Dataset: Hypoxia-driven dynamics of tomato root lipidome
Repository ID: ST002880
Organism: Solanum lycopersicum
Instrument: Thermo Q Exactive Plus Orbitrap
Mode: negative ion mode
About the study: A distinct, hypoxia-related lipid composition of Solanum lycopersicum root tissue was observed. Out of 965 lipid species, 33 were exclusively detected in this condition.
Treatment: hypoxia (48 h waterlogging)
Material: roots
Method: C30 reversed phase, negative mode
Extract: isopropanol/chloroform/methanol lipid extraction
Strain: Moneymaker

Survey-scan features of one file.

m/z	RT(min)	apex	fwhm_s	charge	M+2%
314.0971	25.87	5.3e4	10	-	-
250.8471	25.87	5.1e4	7	-	-
294.9503	25.87	5.1e4	16	-	-
551.1987	25.90	3.8e5	8	1	-
197.9625	25.90	3.5e5	8	-	-
180.9722	25.90	2.7e5	8	-	-
163.8393	25.90	1.8e5	8	-	-
165.8364	25.90	1.6e5	11	-	-
168.8353	25.90	1.2e5	15	-	-
183.8971	25.90	1.1e5	13	-	-
154.9727	25.90	1.1e5	7	-	-
241.8563	25.90	9.9e4	8	-	-
172.8290	25.90	9.6e4	10	-	-
195.0243	25.90	8.1e4	8	-	-
173.8682	25.90	7.4e4	8	-	-
251.8854	25.90	6.6e4	13	-	-
190.9277	25.90	5.6e4	229	-	-
129.8780	25.90	5.5e4	10	-	-
320.0600	25.90	5.5e4	10	-	-
856.6801	25.93	2.2e5	8	1	-
641.5881	25.98	5.3e5	8	1	10
239.0595	26.01	2.6e5	6	-	-
313.0787	26.01	2.2e5	6	-	-
165.0399	26.01	1.9e5	6	-	-
223.0280	26.01	9.8e4	8	-	-
271.0161	26.04	1.9e5	10	-	-
597.1889	26.04	1.5e5	7	-	-
667.6037	26.04	8.0e4	7	1	-
117.9350	26.06	3.8e5	21	-	-
112.9803	26.06	2.1e5	29	-	-
127.0387	26.06	9.8e4	18	-	-
214.8511	26.09	1.7e5	28	-	-
174.8601	26.09	8.2e4	26	-	-
136.8904	26.15	1.6e5	26	-	-
134.8934	26.17	5.6e5	24	-	-
195.9915	26.17	5.7e4	10	-	-
135.8936	26.17	5.4e4	24	-	-
145.0495	26.22	3.6e5	8	-	-
210.8484	26.22	2.1e5	28	-	-
882.6961	26.22	1.8e5	6	1	-
196.8539	26.22	7.1e4	28	-	-
193.8541	26.22	5.6e4	16	-	-
724.6824	26.22	5.1e4	8	-	-
209.8493	26.25	2.1e5	28	-	-
206.8502	26.25	2.0e5	28	-	-
208.8482	26.25	1.6e5	28	-	-
211.8500	26.25	1.2e5	24	-	-
214.8460	26.25	1.0e5	28	-	-
177.8592	26.25	7.8e4	18	-	-
913.7143	26.28	5.9e5	8	1	-
212.8491	26.28	3.3e5	26	-	-
239.0596	26.28	2.5e5	8	-	-
313.0787	26.28	1.9e5	8	-	-
165.0399	26.28	1.6e5	8	-	-
655.6039	26.28	1.0e5	5	1	-
228.9055	26.28	1.0e5	18	-	-
887.6983	26.33	2.1e5	7	1	16
127.0387	26.33	9.4e4	15	-	-
112.9976	26.33	7.8e4	54	-	-
112.9448	26.36	2.1e5	23	-	-
112.9803	26.39	2.1e5	44	-	-
113.0243	26.39	9.0e4	11	-	-
158.8918	26.39	6.1e4	13	-	-
336.8558	26.39	6.0e4	15	-	-
111.0073	26.39	5.9e4	16	-	-
112.9874	26.42	1.8e5	65	-	-
407.1688	26.42	1.5e5	16	1	-
280.8984	26.44	1.0e5	13	-	-
154.9726	26.47	3.6e5	8	-	-
195.0243	26.47	2.9e5	8	-	-
261.9142	26.47	2.4e5	46	-	-
241.8563	26.47	2.0e5	8	-	-
183.8971	26.47	1.7e5	10	-	-
189.8883	26.47	1.5e5	15	-	-
251.8853	26.47	1.1e5	8	-	-
243.8535	26.47	1.1e5	8	-	-
246.8524	26.47	1.0e5	8	-	-
175.8653	26.47	9.9e4	8	-	-
319.8728	26.47	8.6e4	10	-	-
250.8471	26.47	7.4e4	8	-	-
329.9018	26.47	6.3e4	11	-	-
192.8558	26.47	6.3e4	10	-	-
144.0266	26.47	6.3e4	6	-	-
170.8323	26.50	3.5e5	10	-	-
163.8393	26.50	3.4e5	10	-	-
165.8364	26.50	3.3e5	10	-	-
264.9345	26.50	1.9e5	8	-	-
172.8292	26.50	1.7e5	11	-	-
173.8682	26.50	1.5e5	8	-	-
192.8897	26.50	1.4e5	16	-	-
293.0492	26.50	1.2e5	10	-	-
320.0600	26.50	1.1e5	10	-	-
129.8780	26.50	1.1e5	8	-	-
167.8333	26.50	1.0e5	10	-	-
131.8751	26.50	8.6e4	6	-	-
170.9433	26.50	7.1e4	8	-	-
397.8893	26.50	7.0e4	11	-	-
139.9069	26.50	5.6e4	8	-	-
185.8942	26.50	5.6e4	11	-	-
173.9253	26.50	5.4e4	23	-	-
239.0595	26.52	5.3e5	6	-	-
219.8782	26.52	5.0e5	15	-	-
313.0787	26.52	4.7e5	6	-	-
165.0399	26.52	3.6e5	6	-	-
190.8876	26.52	3.2e5	13	-	-
187.8881	26.52	2.3e5	29	-	-
223.0279	26.52	2.0e5	6	-	-
186.8873	26.52	1.3e5	29	-	-
285.0653	26.52	9.3e4	10	-	-
117.9350	26.55	3.6e5	21	-	-
224.8799	26.55	3.5e5	16	-	-
913.7144	26.58	3.9e5	7	-	-
901.7138	26.60	1.4e5	7	1	-
197.8073	26.63	1.3e5	15	-	-
196.8539	26.63	6.6e4	16	-	-
199.8043	26.63	6.5e4	13	-	-
206.8502	26.66	2.2e5	29	-	-
195.8102	26.66	1.0e5	15	-	-
176.8583	26.66	5.8e4	28	-	-
336.8557	26.66	5.2e4	26	-	-
138.0185	26.69	3.2e5	91	-	-
112.9806	26.69	1.8e5	37	-	-
117.9350	26.71	3.5e5	16	-	-
180.8586	26.71	1.0e5	28	-	-
239.0595	26.74	4.3e5	7	-	-
313.0787	26.74	2.5e5	7	-	-
165.0399	26.74	2.5e5	7	-	-
223.0280	26.74	1.8e5	7	-	-
194.8776	26.74	9.7e4	15	-	-
211.8458	26.74	6.1e4	23	-	-
927.7299	26.77	3.4e5	10	1	26
748.6169	26.77	5.6e4	7	-	-
669.6194	26.79	1.3e5	8	-	-
112.9803	26.82	1.9e5	34	-	-
112.9444	26.82	1.7e5	11	-	-
643.1789	26.82	5.6e4	13	-	-
915.7298	26.85	3.5e5	7	1	-
113.0241	26.88	1.6e5	16	-	-
112.9721	26.88	5.1e4	15	-	-
145.0495	26.93	4.0e5	76	-	-
117.9350	26.93	3.5e5	639	-	-
271.0161	26.93	3.5e5	21	1	-
280.8984	26.93	1.3e5	28	-	-
190.8796	26.93	1.1e5	15	-	-
193.8787	26.93	1.0e5	16	-	-
927.7298	26.98	2.9e5	6	1	-
241.8564	27.01	1.5e5	15	-	-
129.9745	27.01	5.4e4	13	-	-
163.8393	27.04	3.7e5	11	-	-
154.9726	27.04	3.6e5	10	-	-
218.8775	27.04	3.0e5	15	-	-
195.0244	27.04	2.6e5	11	-	-
172.8291	27.04	1.8e5	13	1	50
264.9345	27.04	1.5e5	11	-	-
293.0493	27.04	1.1e5	13	-	-
167.8332	27.04	1.1e5	11	-	-
314.0972	27.04	7.9e4	29	-	-
175.8653	27.04	7.2e4	13	-	-
144.0267	27.04	6.9e4	11	-	-
131.8751	27.04	5.6e4	13	-	-
220.8771	27.07	5.9e5	15	-	-
216.8792	27.07	4.8e5	15	-	-
170.8323	27.07	4.3e5	13	-	-
165.8364	27.07	3.4e5	11	-	-
221.8784	27.07	3.3e5	15	-	-
168.8353	27.07	2.8e5	13	-	-
188.8870	27.07	2.6e5	13	-	-
184.8890	27.07	2.2e5	15	1	-
173.8682	27.07	1.3e5	10	-	-
320.0600	27.07	1.0e5	13	-	-
158.8921	27.07	1.0e5	16	-	-
243.8534	27.07	1.0e5	11	-	-
129.8780	27.07	9.9e4	13	-	-
127.0364	27.07	6.1e4	11	-	-
239.0595	27.09	5.4e5	7	-	-
313.0787	27.09	3.9e5	7	-	-
165.0399	27.09	3.2e5	7	-	-
223.0280	27.09	1.7e5	8	-	-
359.0842	27.09	1.2e5	8	-	-
285.0653	27.09	9.8e4	8	-	-
433.1027	27.09	5.6e4	8	-	-
915.7299	27.17	5.2e5	7	1	19
112.9883	27.20	2.1e5	57	-	-
112.9974	27.20	6.7e4	10	-	-
929.7458	27.23	2.5e5	7	1	-
112.9453	27.23	2.0e5	34	-	-
239.0596	27.26	4.0e5	7	-	-
224.8799	27.26	3.5e5	8	-	-
313.0787	27.26	2.6e5	7	-	-
165.0399	27.26	2.1e5	7	-	-
194.8775	27.26	1.0e5	10	-	-
190.8586	27.26	1.0e5	13	-	-
174.8282	27.26	7.4e4	8	-	-
162.8874	27.26	5.3e4	10	-	-
188.8870	27.28	2.3e5	10	-	-
223.0280	27.28	1.3e5	7	-	-
293.0492	27.28	9.3e4	8	-	-
173.8682	27.28	5.6e4	10	-	-
138.0185	27.31	3.1e5	26	-	-
159.1016	27.39	6.7e4	550	-	-
